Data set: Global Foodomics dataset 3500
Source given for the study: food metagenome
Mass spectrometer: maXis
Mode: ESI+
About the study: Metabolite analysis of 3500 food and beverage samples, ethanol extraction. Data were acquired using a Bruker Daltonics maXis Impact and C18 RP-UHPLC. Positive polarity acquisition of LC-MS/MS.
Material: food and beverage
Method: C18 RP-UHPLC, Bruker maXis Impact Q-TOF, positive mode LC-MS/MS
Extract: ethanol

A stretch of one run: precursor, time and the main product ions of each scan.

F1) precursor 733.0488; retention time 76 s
Peak m/z: 645.0129, 644.0093, 623.0314, 622.0311, 602.0272, 377.0150, 167.0243, 150.0154, 149.0122, 131.0016, 115.0365, 112.9915, 100.9916, 98.9756
height: 6, 100, 6, 42, 6, 17, 2, 2, 9, 23, 13, 2, 2, 2

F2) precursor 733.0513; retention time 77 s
Peak m/z: 646.0258, 645.0168, 644.0092, 624.0330, 623.0305, 622.0298, 602.0231, 386.0245, 378.0183, 377.0167, 376.6927, 223.0469, 167.0229, 149.0114, 131.0013, 115.0362, 112.9901
height: 1, 8, 100, 1, 5, 38, 5, 2, 1, 11, 1, 1, 4, 9, 20, 18, 2

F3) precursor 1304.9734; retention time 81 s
Peak m/z: 1304.9767, 713.9538, 711.9580, 704.9576, 703.9600, 702.9619, 701.9619, 686.9629, 685.9456, 684.9571, 683.9519, 681.9519, 644.0118, 158.9680
height: 26, 7, 20, 4, 43, 13, 100, 3, 12, 8, 24, 4, 3, 3

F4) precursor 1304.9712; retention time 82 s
Peak m/z: 1304.9742, 713.9513, 712.9773, 711.9575, 704.9700, 703.9575, 702.9597, 701.9639, 701.8661, 685.9429, 684.9454, 683.9563, 681.9529, 644.0045, 365.0991
height: 21, 5, 4, 20, 7, 43, 15, 100, 3, 7, 4, 24, 3, 3, 3

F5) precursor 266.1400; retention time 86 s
Peak m/z: 207.0651, 195.0168, 177.0076, 167.0237, 163.0410, 149.0120, 131.0013, 119.0022, 112.9900, 98.9764
height: 14, 12, 41, 17, 7, 54, 100, 7, 10, 5

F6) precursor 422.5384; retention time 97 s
Peak m/z: 393.9727, 391.9796, 309.9510, 297.9886, 290.9856, 247.9323, 167.0228, 151.0079, 149.0113, 134.9983, 133.0052, 131.0019, 112.9904, 100.9906, 98.9756, 86.9759
height: 16, 7, 4, 4, 5, 7, 14, 5, 43, 5, 4, 100, 19, 5, 14, 5

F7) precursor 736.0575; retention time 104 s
Peak m/z: 646.0125, 645.0125, 644.0100, 624.0216, 623.0384, 622.0281, 602.0241, 377.0168, 223.0524, 167.0228, 149.0120, 131.0012, 115.0365, 112.9906
height: 2, 18, 100, 1, 4, 32, 6, 7, 1, 1, 9, 18, 16, 1

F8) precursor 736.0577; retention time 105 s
Peak m/z: 697.9872, 646.0191, 645.0178, 644.0107, 643.9177, 640.9957, 623.0316, 622.0278, 602.0204, 386.0150, 378.0163, 377.0205, 376.7082, 223.0492, 167.0229, 149.0115, 131.0013, 115.0363
height: 1, 2, 13, 100, 1, 1, 3, 32, 2, 1, 1, 7, 1, 2, 2, 7, 15, 12

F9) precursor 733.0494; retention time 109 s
Peak m/z: 677.9769, 645.0171, 644.0097, 640.9863, 624.0416, 623.0268, 622.0284, 603.0376, 602.0253, 540.0131, 386.0242, 377.0167, 223.0488, 167.0230, 149.0138, 131.0013, 115.0364
height: 1, 10, 100, 1, 1, 4, 37, 1, 3, 2, 2, 12, 1, 3, 8, 13, 10

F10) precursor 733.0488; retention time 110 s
Peak m/z: 645.0119, 644.0103, 624.0256, 623.0365, 622.0287, 602.0215, 377.0167, 167.0228, 150.0188, 149.0117, 131.0025, 115.0367
height: 13, 100, 2, 6, 41, 5, 12, 3, 2, 11, 20, 15

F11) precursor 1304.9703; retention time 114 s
Peak m/z: 1304.9696, 713.9549, 712.9534, 711.9489, 705.9570, 704.9573, 703.9612, 702.9604, 701.9594, 685.9493, 684.9546, 683.9619, 681.9583
height: 15, 7, 2, 13, 2, 6, 38, 7, 100, 10, 2, 15, 3

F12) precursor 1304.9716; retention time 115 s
Peak m/z: 1304.9666, 713.9523, 712.9522, 711.9587, 704.9664, 703.9592, 702.9694, 701.9615, 686.9518, 685.9412, 684.9766, 683.9508, 681.9500
height: 22, 6, 7, 18, 6, 45, 11, 100, 3, 10, 2, 20, 3

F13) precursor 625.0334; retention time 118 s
Peak m/z: 623.0316, 622.0285, 558.0156, 541.0081, 540.0062, 477.9893, 475.9933, 455.9867, 415.9722, 413.9766, 393.9708, 351.9596, 331.9543
height: 18, 100, 3, 2, 11, 4, 3, 2, 2, 1, 2, 1, 1

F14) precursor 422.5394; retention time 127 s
Peak m/z: 393.9665, 373.9625, 331.9539, 317.9955, 311.9498, 167.0225, 149.0113, 132.0046, 131.0017, 112.9912, 98.9754, 86.9759
height: 7, 4, 10, 4, 4, 8, 31, 5, 100, 11, 12, 5

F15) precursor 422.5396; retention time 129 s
Peak m/z: 413.9774, 393.9683, 353.9546, 337.9992, 331.9533, 269.9322, 167.0236, 149.0124, 131.0024, 112.9915, 98.9763, 82.9829
height: 9, 12, 5, 6, 7, 5, 17, 80, 100, 20, 24, 6

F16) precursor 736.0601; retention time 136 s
Peak m/z: 646.0079, 645.0154, 644.0101, 643.8969, 641.0080, 624.0291, 623.0281, 622.0289, 602.0236, 540.0065, 377.0136, 223.0520, 167.0233, 150.0171, 149.0108, 131.0020, 116.0391, 115.0366, 112.9922
height: 1, 16, 100, 1, 1, 1, 4, 26, 3, 1, 8, 1, 2, 1, 5, 18, 2, 11, 3

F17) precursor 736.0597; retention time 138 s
Peak m/z: 646.0139, 645.0122, 644.0112, 623.0276, 622.0283, 602.0242, 386.0216, 377.0187, 167.0229, 151.0067, 149.0123, 131.0015, 116.0413, 115.0359, 112.9909
height: 3, 15, 100, 5, 26, 3, 1, 5, 2, 1, 5, 11, 1, 12, 1

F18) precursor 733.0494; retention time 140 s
Peak m/z: 645.0118, 644.0087, 623.0378, 622.0283, 602.0233, 386.0256, 377.0147, 223.0505, 167.0246, 149.0125, 131.0017, 115.0365
height: 14, 100, 5, 29, 3, 1, 7, 1, 2, 8, 18, 10

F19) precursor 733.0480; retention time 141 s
Peak m/z: 645.0157, 644.0096, 641.0209, 623.0349, 622.0284, 602.0253, 386.0151, 377.0153, 167.0222, 149.0123, 131.0014, 115.0360, 112.9919
height: 12, 100, 1, 5, 30, 3, 2, 7, 2, 9, 18, 14, 1

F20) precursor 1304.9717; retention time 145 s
Peak m/z: 1304.9681, 714.9686, 713.9510, 712.9612, 711.9543, 704.9595, 703.9617, 702.9606, 701.9606, 685.9501, 684.9502, 683.9490, 681.9561, 226.9494
height: 13, 2, 6, 3, 20, 6, 37, 11, 100, 7, 2, 23, 4, 2

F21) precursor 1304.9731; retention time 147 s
Peak m/z: 1304.9685, 713.9562, 712.9550, 711.9566, 704.9658, 703.9603, 702.9659, 701.9606, 685.9484, 684.9650, 683.9532, 681.9542, 226.9484
height: 17, 10, 4, 15, 8, 41, 13, 100, 8, 2, 22, 4, 1

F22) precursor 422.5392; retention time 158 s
Peak m/z: 393.9731, 373.9683, 331.9533, 167.0232, 150.0127, 149.0117, 131.0015, 112.9890, 98.9747
height: 6, 7, 7, 20, 6, 77, 100, 9, 11

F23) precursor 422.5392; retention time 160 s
Peak m/z: 415.9735, 393.9705, 377.0156, 311.9458, 309.9922, 267.9420, 247.9335, 167.0237, 149.0124, 131.0015, 112.9908, 98.9755
height: 5, 9, 5, 6, 5, 5, 4, 4, 27, 100, 11, 14

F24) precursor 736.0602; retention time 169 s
Peak m/z: 646.0063, 645.0119, 644.0096, 639.9822, 624.0410, 623.0295, 622.0295, 602.0169, 377.0180, 149.0113, 132.0045, 131.0017, 115.0365, 112.9928
height: 2, 18, 100, 1, 2, 2, 38, 3, 7, 11, 2, 21, 14, 2

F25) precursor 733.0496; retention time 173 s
Peak m/z: 697.9812, 645.0162, 644.0100, 623.0337, 622.0302, 602.0240, 386.0209, 377.0161, 376.7234, 167.0237, 158.9618, 149.0125, 132.0064, 131.0022, 115.0367, 98.9752
height: 1, 12, 100, 4, 31, 6, 2, 14, 1, 2, 1, 11, 2, 18, 11, 2

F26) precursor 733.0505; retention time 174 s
Peak m/z: 645.0107, 644.0099, 623.0351, 622.0293, 602.0193, 540.0082, 386.0236, 377.0168, 223.0457, 167.0222, 149.0136, 131.0010, 115.0366, 112.9928
height: 10, 100, 3, 41, 7, 2, 2, 15, 2, 3, 9, 16, 12, 2

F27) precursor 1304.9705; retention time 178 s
Peak m/z: 1304.9783, 713.9505, 711.9614, 704.9743, 703.9600, 702.9606, 701.9604, 685.9470, 683.9509
height: 18, 6, 14, 4, 35, 11, 100, 8, 13

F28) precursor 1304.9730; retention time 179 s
Peak m/z: 1304.9700, 713.9664, 712.9603, 711.9587, 704.9583, 703.9597, 702.9566, 701.9618, 685.9498, 683.9520, 681.9592, 644.0089
height: 19, 6, 4, 26, 10, 45, 10, 100, 11, 20, 7, 4

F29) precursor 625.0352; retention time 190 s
Peak m/z: 623.0316, 622.0286, 558.0171, 541.0097, 540.0065, 477.9903, 475.9932, 455.9878, 415.9724, 413.9767, 393.9706, 331.9542
height: 18, 100, 4, 1, 11, 4, 2, 2, 2, 2, 3, 1

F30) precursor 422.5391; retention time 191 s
Peak m/z: 415.9702, 413.9736, 393.9673, 331.9460, 270.9764, 269.9356, 167.0246, 149.0124, 132.0049, 131.0014, 119.0029, 116.9862, 112.9909, 100.9911, 98.9763
height: 8, 5, 6, 9, 4, 7, 17, 55, 6, 100, 6, 5, 25, 6, 10

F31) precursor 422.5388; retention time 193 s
Peak m/z: 413.9754, 393.9683, 355.9644, 331.9517, 309.9501, 289.9432, 270.9749, 258.8971, 167.0244, 149.0117, 131.0014, 125.9940, 112.9909, 98.9760, 85.0276
height: 5, 7, 5, 11, 5, 5, 5, 5, 16, 66, 100, 7, 14, 7, 6

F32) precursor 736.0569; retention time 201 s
Peak m/z: 646.0099, 645.0148, 644.0103, 641.0129, 623.0313, 622.0291, 602.0214, 386.0208, 377.0167, 223.0486, 167.0210, 149.0126, 134.9932, 131.0020, 115.0366
height: 3, 13, 100, 2, 4, 47, 7, 4, 21, 2, 2, 13, 2, 22, 10

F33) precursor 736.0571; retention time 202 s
Peak m/z: 646.0121, 645.0162, 644.0100, 641.0035, 624.0360, 623.0287, 622.0276, 603.0261, 602.0219, 377.0171, 167.0227, 149.0120, 131.0009, 115.0373
height: 3, 20, 100, 3, 3, 6, 47, 2, 6, 18, 5, 16, 22, 18

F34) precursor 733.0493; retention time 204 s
Peak m/z: 645.0139, 644.0085, 641.0082, 624.0409, 623.0314, 622.0285, 602.0180, 540.0012, 386.0229, 377.0181, 367.1149, 223.0460, 167.0229, 158.9617, 149.0121, 132.0045, 131.0002, 115.0360
height: 8, 100, 2, 2, 7, 39, 6, 2, 2, 16, 2, 2, 4, 2, 11, 2, 14, 15

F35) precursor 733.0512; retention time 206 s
Peak m/z: 697.9869, 645.0133, 644.0118, 624.0291, 623.0281, 622.0278, 602.0197, 386.0206, 377.0155, 167.0219, 151.0071, 149.0125, 131.0017, 127.0426, 115.0375
height: 3, 11, 100, 4, 7, 50, 5, 3, 17, 5, 3, 9, 37, 2, 14

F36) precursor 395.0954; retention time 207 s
Peak m/z: 395.0931, 393.2080, 359.0708, 353.9556, 290.9304, 261.0752, 219.0644, 167.0257, 163.0434, 131.0007, 127.0421, 98.9729
height: 33, 100, 2, 2, 2, 2, 10, 2, 2, 4, 2, 2

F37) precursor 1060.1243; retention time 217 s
Peak m/z: 645.0096, 644.0094, 441.1085, 440.1031, 439.0998, 278.0516, 277.0490
height: 4, 17, 4, 22, 100, 6, 37

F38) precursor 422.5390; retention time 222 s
Peak m/z: 415.9785, 413.9677, 395.9687, 393.9709, 365.1127, 331.9572, 311.9563, 309.9554, 287.9463, 212.9165, 167.0239, 149.0112, 132.0037, 131.0012, 112.9896, 100.9906, 98.9753, 71.9525
height: 4, 4, 5, 7, 5, 6, 4, 4, 4, 7, 15, 36, 4, 100, 28, 4, 6, 4

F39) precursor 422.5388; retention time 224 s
Peak m/z: 415.9860, 413.9824, 393.9694, 373.9618, 365.1039, 331.9547, 329.9565, 290.9311, 289.9494, 269.9390, 185.0370, 167.0218, 149.0121, 131.0018, 112.9917, 100.9907, 98.9774, 82.9778
height: 5, 7, 6, 5, 5, 6, 6, 4, 5, 5, 4, 13, 36, 100, 16, 6, 6, 5

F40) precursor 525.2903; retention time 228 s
Peak m/z: 525.2886, 130.9993
height: 100, 3

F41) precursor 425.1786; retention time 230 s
Peak m/z: 425.1753, 415.9790, 393.9709, 371.9647, 365.1061, 353.9539, 351.9641, 331.9548, 263.1249, 248.9200, 219.0167, 197.1288, 185.0415, 167.0232, 150.0158, 149.0120, 134.9936, 131.0013, 125.9912, 112.9917, 98.9745, 82.9829
height: 45, 5, 9, 6, 8, 7, 5, 10, 9, 6, 5, 5, 6, 15, 7, 47, 6, 100, 5, 27, 10, 5

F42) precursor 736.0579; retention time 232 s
Peak m/z: 679.9952, 659.9800, 646.0133, 645.0147, 644.0106, 640.9947, 623.0286, 622.0303, 602.0270, 377.0163, 149.0146, 131.0012, 115.0377
height: 2, 2, 2, 17, 100, 2, 6, 38, 3, 11, 5, 17, 12

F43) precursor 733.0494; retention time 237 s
Peak m/z: 645.0112, 644.0107, 623.0366, 622.0264, 602.0179, 386.0226, 377.0162, 167.0226, 149.0114, 131.0011, 115.0358
height: 8, 100, 11, 62, 7, 6, 16, 5, 24, 35, 11

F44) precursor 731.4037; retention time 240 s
Peak m/z: 731.4038, 645.0129, 644.0093, 623.0338, 622.0319, 602.0123, 377.0182, 149.0122, 131.0004, 115.0364, 112.9921
height: 100, 4, 49, 11, 57, 5, 15, 11, 27, 7, 8

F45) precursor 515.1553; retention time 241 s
Peak m/z: 380.1321, 325.1086, 297.1113, 273.1077, 272.1041, 271.0946, 258.0894, 243.0517, 241.0845, 194.0559, 177.0567, 175.0751, 151.0395, 149.0592, 145.0494, 137.0573, 127.0406, 110.0319, 109.0284, 99.0431, 97.0273, 81.0342
height: 7, 5, 4, 17, 40, 6, 10, 11, 5, 5, 7, 4, 5, 4, 6, 4, 15, 9, 100, 5, 8, 8

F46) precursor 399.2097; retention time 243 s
Peak m/z: 399.2140, 353.9576, 325.0900, 324.0786, 306.0648, 232.9681, 167.0212, 149.0120, 140.0706, 131.0028, 115.9596
height: 23, 23, 18, 29, 20, 19, 25, 32, 23, 71, 100

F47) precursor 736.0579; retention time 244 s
Peak m/z: 698.0001, 645.0176, 644.0107, 624.0399, 623.0389, 622.0280, 602.0208, 377.0204, 167.0231, 149.0120, 131.0020, 115.0374, 112.9928
height: 3, 15, 100, 3, 5, 46, 5, 13, 5, 16, 18, 12, 3

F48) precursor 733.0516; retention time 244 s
Peak m/z: 645.0123, 644.0089, 641.0016, 623.0328, 622.0280, 602.0345, 386.0230, 377.0156, 338.0046, 167.0220, 149.0122, 131.0022, 115.0359
height: 11, 100, 3, 5, 50, 5, 4, 11, 3, 5, 10, 21, 15

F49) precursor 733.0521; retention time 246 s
Peak m/z: 645.0178, 644.0090, 623.0304, 622.0300, 602.0193, 582.0220, 377.0172, 223.0420, 158.9658, 149.0121, 131.0027, 115.0369
height: 14, 100, 5, 41, 9, 3, 15, 3, 3, 14, 22, 21

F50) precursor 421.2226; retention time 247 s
Peak m/z: 421.2211, 419.2138, 418.7093, 418.2207, 415.9747, 413.9776, 405.2120, 396.2028, 393.9718, 365.1050, 217.0855, 167.0205, 149.0117, 145.0613, 131.0022, 112.9919, 100.9916, 98.9776
height: 36, 6, 9, 6, 7, 12, 5, 6, 8, 8, 9, 11, 29, 7, 100, 8, 5, 12

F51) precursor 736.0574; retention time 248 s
Peak m/z: 646.0164, 645.0177, 644.0102, 623.0300, 622.0290, 602.0281, 582.3768, 581.3707, 386.0189, 377.0178, 376.7055, 365.1047, 149.0139, 131.0018, 115.0368
height: 4, 12, 100, 9, 34, 7, 3, 3, 5, 17, 4, 3, 9, 25, 10

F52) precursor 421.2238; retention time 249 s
Peak m/z: 415.9818, 413.9772, 393.9778, 365.1060, 271.0352, 167.0256, 149.0117, 131.0018, 113.9941, 112.9910, 100.9901, 98.9730
height: 7, 7, 10, 8, 6, 7, 36, 100, 7, 14, 8, 7

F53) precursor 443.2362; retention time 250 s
Peak m/z: 443.2354, 441.2241, 440.2267, 277.0033, 233.0708, 154.0261
height: 100, 13, 18, 10, 8, 7

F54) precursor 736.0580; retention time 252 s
Peak m/z: 646.0211, 645.0141, 644.0112, 624.0330, 623.0318, 622.0307, 602.0167, 582.0193, 386.0239, 377.0181, 167.0220, 149.0135, 131.0018, 115.0364
height: 3, 19, 100, 2, 3, 37, 2, 2, 3, 9, 2, 4, 21, 7

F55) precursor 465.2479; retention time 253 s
Peak m/z: 465.2472, 462.7419, 462.2418, 184.0120, 167.0244, 137.0604, 131.0023
height: 100, 7, 9, 5, 4, 5, 11

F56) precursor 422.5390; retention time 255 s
Peak m/z: 413.9818, 393.9781, 373.9690, 365.1086, 309.9561, 297.9935, 290.0009, 287.9501, 274.9298, 203.0505, 167.0224, 149.0126, 131.0016, 112.9920, 100.9904, 98.9755
height: 5, 5, 5, 11, 4, 4, 4, 4, 4, 7, 11, 45, 100, 7, 7, 10

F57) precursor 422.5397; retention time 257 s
Peak m/z: 393.9767, 365.1049, 331.9543, 289.9412, 288.9826, 287.9511, 167.0231, 150.0212, 149.0113, 131.0015, 112.9912, 100.9913, 98.9780, 86.9733
height: 12, 9, 6, 4, 4, 4, 10, 5, 40, 100, 26, 5, 10, 5

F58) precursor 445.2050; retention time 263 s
Peak m/z: 445.2040, 335.0848, 334.0831, 333.0798, 313.1595, 291.0377, 275.0784, 263.0601, 201.0360, 177.0040, 149.0126
height: 100, 3, 6, 44, 4, 1, 2, 1, 3, 1, 2

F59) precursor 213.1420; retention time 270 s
Peak m/z: 213.1431, 197.1136, 195.1305, 195.0965, 194.0213, 179.0989, 177.0840, 149.0128, 147.0326, 145.0428, 131.0256, 130.0496, 129.0477, 127.0320, 114.0164, 113.0155, 112.0396, 111.0377, 100.0218, 95.0064, 84.9594, 69.0459
height: 12, 10, 22, 11, 5, 14, 18, 5, 7, 42, 8, 7, 100, 21, 6, 39, 7, 96, 8, 22, 12, 8

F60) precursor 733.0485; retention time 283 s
Peak m/z: 645.0085, 644.0102, 623.0308, 622.0294, 602.0252, 377.0167, 149.0112, 131.0015, 115.0366
height: 9, 100, 6, 32, 5, 6, 10, 15, 15

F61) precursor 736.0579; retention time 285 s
Peak m/z: 646.0168, 645.0128, 644.0118, 623.0228, 622.0294, 602.0234, 433.2622, 413.3041, 377.0186, 271.2021, 253.1948, 167.0247, 157.1009, 149.0110, 147.1157, 131.0014, 115.0362, 85.0308
height: 2, 13, 100, 2, 23, 6, 2, 5, 8, 7, 9, 4, 2, 9, 2, 14, 11, 2

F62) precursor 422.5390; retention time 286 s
Peak m/z: 415.9770, 393.9666, 377.0133, 365.1010, 351.9552, 291.9543, 289.9436, 204.9817, 167.0240, 151.0124, 149.0126, 131.0013, 112.9909, 98.9758
height: 6, 8, 7, 7, 4, 5, 7, 5, 6, 4, 33, 100, 13, 17

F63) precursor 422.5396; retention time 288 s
Peak m/z: 415.9728, 393.9752, 365.1073, 353.9657, 329.9586, 328.9857, 311.9596, 269.9374, 223.0471, 203.0550, 167.0215, 151.0065, 149.0130, 132.0039, 131.0018, 116.9871, 112.9911, 82.9825
height: 4, 11, 6, 4, 4, 4, 5, 4, 4, 6, 14, 8, 39, 6, 100, 6, 6, 5
